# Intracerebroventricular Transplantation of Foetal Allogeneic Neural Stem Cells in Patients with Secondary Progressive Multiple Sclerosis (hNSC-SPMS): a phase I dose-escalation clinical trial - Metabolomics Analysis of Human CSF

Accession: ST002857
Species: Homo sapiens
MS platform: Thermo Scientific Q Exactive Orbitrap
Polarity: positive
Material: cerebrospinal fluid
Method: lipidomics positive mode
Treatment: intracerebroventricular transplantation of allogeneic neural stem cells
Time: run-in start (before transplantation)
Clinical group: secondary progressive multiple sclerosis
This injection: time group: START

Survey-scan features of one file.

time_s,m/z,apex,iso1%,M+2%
11,222.8791,2.3e5,-,-
12,144.1019,2.4e5,-,-
12,239.1490,1.9e5,-,-
12,195.1229,1.9e5,-,-
12,151.0478,1.7e5,-,-
13,487.1093,2.5e5,-,-
13,460.8195,2.2e5,-,-
13,380.8133,2.2e5,-,-
13,442.7911,2.1e5,-,-
13,356.9674,1.9e5,-,-
13,245.0995,1.7e5,-,-
14,584.7495,2.0e5,-,-
14,666.7528,2.0e5,-,-
14,502.7466,1.9e5,-,-
14,280.9620,1.8e5,-,-
14,478.7024,1.7e5,-,-
14,344.9846,1.6e5,-,-
14,624.8509,1.5e5,-,-
14,500.7498,1.4e5,-,-
16,794.6205,2.3e5,-,-
16,472.6862,2.3e5,-,-
16,181.0083,2.2e5,-,-
16,152.0706,1.9e5,-,-
16,448.8401,1.8e5,-,-
17,474.8818,2.9e5,-,-
17,574.6524,2.8e5,-,-
17,424.8207,2.8e5,-,-
17,816.6675,2.7e5,-,-
17,450.8374,2.7e5,-,-
17,332.9231,2.6e5,-,-
17,622.7411,2.6e5,-,-
17,632.6112,2.6e5,-,-
17,680.7000,2.6e5,-,-
17,436.8005,2.6e5,-,-
17,263.0738,2.5e5,-,-
17,164.0294,2.4e5,-,-
17,628.6169,2.4e5,-,-
17,564.7832,2.4e5,-,-
17,674.7084,2.4e5,-,-
17,656.6553,2.3e5,-,-
17,818.6645,2.3e5,-,-
17,426.7929,2.3e5,-,-
17,434.8032,2.3e5,-,-
17,414.9261,2.2e5,-,-
17,554.8877,2.2e5,-,-
17,646.7860,2.0e5,-,-
17,756.7103,2.0e5,-,-
17,738.6585,2.0e5,-,-
17,306.9063,1.9e5,-,-
17,334.9201,1.9e5,-,-
17,568.6612,1.7e5,-,-
17,288.9804,1.4e5,-,-
17,378.8419,1.4e5,-,-
17,165.0135,1.3e5,-,-
17,376.8450,1.3e5,-,-
17,388.9608,1.3e5,-,-
18,804.8000,2.9e5,-,-
18,458.8483,2.8e5,-,-
18,400.8896,2.6e5,-,-
18,498.9261,2.2e5,-,-
18,207.0144,2.2e5,-,-
18,578.9323,2.1e5,-,-
18,866.7533,2.0e5,-,-
18,542.8484,2.0e5,-,-
18,890.7979,2.0e5,-,-
18,886.8026,1.9e5,-,-
18,540.8513,1.9e5,-,-
18,482.8668,1.9e5,-,-
18,152.0221,1.9e5,-,-
18,518.8040,1.8e5,-,-
18,247.1150,1.8e5,-,-
18,600.8067,1.7e5,-,-
18,528.7884,1.5e5,-,-
18,404.8576,1.5e5,-,-
18,660.9344,1.5e5,-,-
18,576.7624,1.4e5,-,-
19,524.7941,2.8e5,-,-
19,934.8918,2.8e5,-,-
19,564.8955,2.7e5,-,-
19,912.8445,2.7e5,-,-
19,608.7942,2.7e5,-,-
19,275.1463,2.5e5,-,-
19,444.7879,2.4e5,-,-
19,936.8898,2.4e5,-,-
19,389.0405,2.3e5,-,-
19,910.8479,2.3e5,-,-
19,602.9764,2.2e5,-,-
19,774.8804,2.2e5,-,-
19,772.8017,2.2e5,-,-
19,690.7978,2.2e5,-,-
19,329.0195,2.0e5,-,-
19,402.8865,1.9e5,-,-
19,314.9827,1.9e5,-,-
19,495.0080,1.8e5,-,-
19,634.9184,1.7e5,-,-
19,200.0406,1.6e5,-,-
19,413.0049,1.6e5,-,-
19,994.8478,1.4e5,-,-
21,627.0213,2.8e5,-,-
21,508.9347,2.6e5,-,-
21,554.9996,2.6e5,-,-
21,195.0877,2.5e5,-,-
21,606.7967,2.4e5,-,-
21,762.9313,2.3e5,-,-
21,426.9308,2.3e5,-,-
21,386.8293,2.1e5,-,-
21,384.8322,2.0e5,-,-
21,566.8929,1.9e5,-,-
21,506.9115,1.9e5,-,-
21,646.8960,1.8e5,-,-
21,688.7999,1.7e5,-,-
22,254.9828,2.9e5,-,-
22,231.6639,2.9e5,-,-
22,694.9842,2.9e5,-,-
22,273.1671,2.8e5,-,-
22,702.8909,2.6e5,-,-
22,554.9170,2.6e5,-,-
22,500.9917,2.6e5,-,-
22,948.9838,2.4e5,-,-
22,322.9703,2.4e5,-,-
22,418.9887,2.3e5,-,-
22,805.0417,2.3e5,-,-
22,582.9946,2.2e5,-,-
22,149.0185,2.2e5,-,-
22,184.9773,2.1e5,-,-
22,395.0275,2.0e5,-,-
22,636.9447,1.9e5,-,-
22,698.9941,1.9e5,-,-
22,530.8731,1.8e5,-,-
22,784.8952,1.6e5,-,-
22,612.9007,1.5e5,-,-
22,413.2658,1.5e5,-,-
22,887.0459,1.3e5,-,-
23,472.9397,2.8e5,-,-
23,578.9604,2.8e5,-,-
23,726.9355,2.5e5,-,-
23,390.9364,2.3e5,-,-
23,286.8599,2.0e5,-,-
23,441.2243,1.9e5,-,-
23,808.9383,1.5e5,-,-
23,331.2085,1.1e5,-,-
24,399.1776,1.7e5,-,-
24,423.2134,1.3e5,-,-
24,287.0168,1.2e5,-,-
24,286.9963,1.2e5,-,-
24,352.9681,1.1e5,-,-
24,489.2245,9.7e4,-,-
25,334.2348,1.7e5,-,-
25,649.1232,1.4e5,56,49
25,236.1617,1.0e5,-,-
25,264.1932,1.0e5,-,-
25,397.1408,7.6e4,-,-
27,298.1778,1.5e5,-,-
27,249.0014,1.2e5,-,-
27,363.1560,3.4e4,-,-
28,575.1048,2.9e5,47,42
28,501.0862,2.5e5,38,32
28,598.9770,6.4e4,-,-
28,330.9565,5.3e4,-,-
28,762.9816,5.1e4,-,-
28,332.2197,4.1e4,-,-
28,304.0079,3.4e4,-,-
28,265.1773,2.9e4,-,-
29,228.1957,2.3e5,-,-
29,657.0182,1.8e5,-,-
29,590.9927,1.4e5,-,-
29,206.0273,1.0e5,-,-
29,739.0209,1.0e5,-,-
29,520.1991,8.3e4,-,-
29,672.9952,7.8e4,-,-
29,821.0233,7.1e4,-,-
29,180.9783,7.0e4,-,-
29,529.2910,6.0e4,-,-
29,680.9788,5.9e4,-,-
29,297.0064,5.8e4,-,-
29,754.9980,5.5e4,-,-
29,147.1127,5.3e4,-,-
29,288.0298,4.8e4,-,-
29,488.2999,4.6e4,-,-
29,271.2262,4.5e4,-,-
29,272.0171,4.3e4,-,-
29,614.9530,4.1e4,-,-
29,228.9833,3.6e4,-,-
29,193.1586,3.5e4,-,-
29,211.1690,3.5e4,-,-
29,130.0862,3.4e4,-,-
30,575.0155,2.4e5,30,19
30,508.9901,2.2e5,-,-
30,426.9869,2.1e5,-,-
30,516.9739,6.9e4,-,-
30,156.0767,3.3e4,-,-
30,275.0243,3.1e4,-,-
32,431.3153,8.0e4,-,-
32,617.0040,3.9e4,-,-
32,154.0974,3.2e4,-,-
32,778.9588,2.3e4,-,-
33,353.0696,1.2e5,-,-
33,192.1381,4.9e4,-,-
33,223.1690,2.7e4,-,-
34,241.1406,7.0e4,-,-
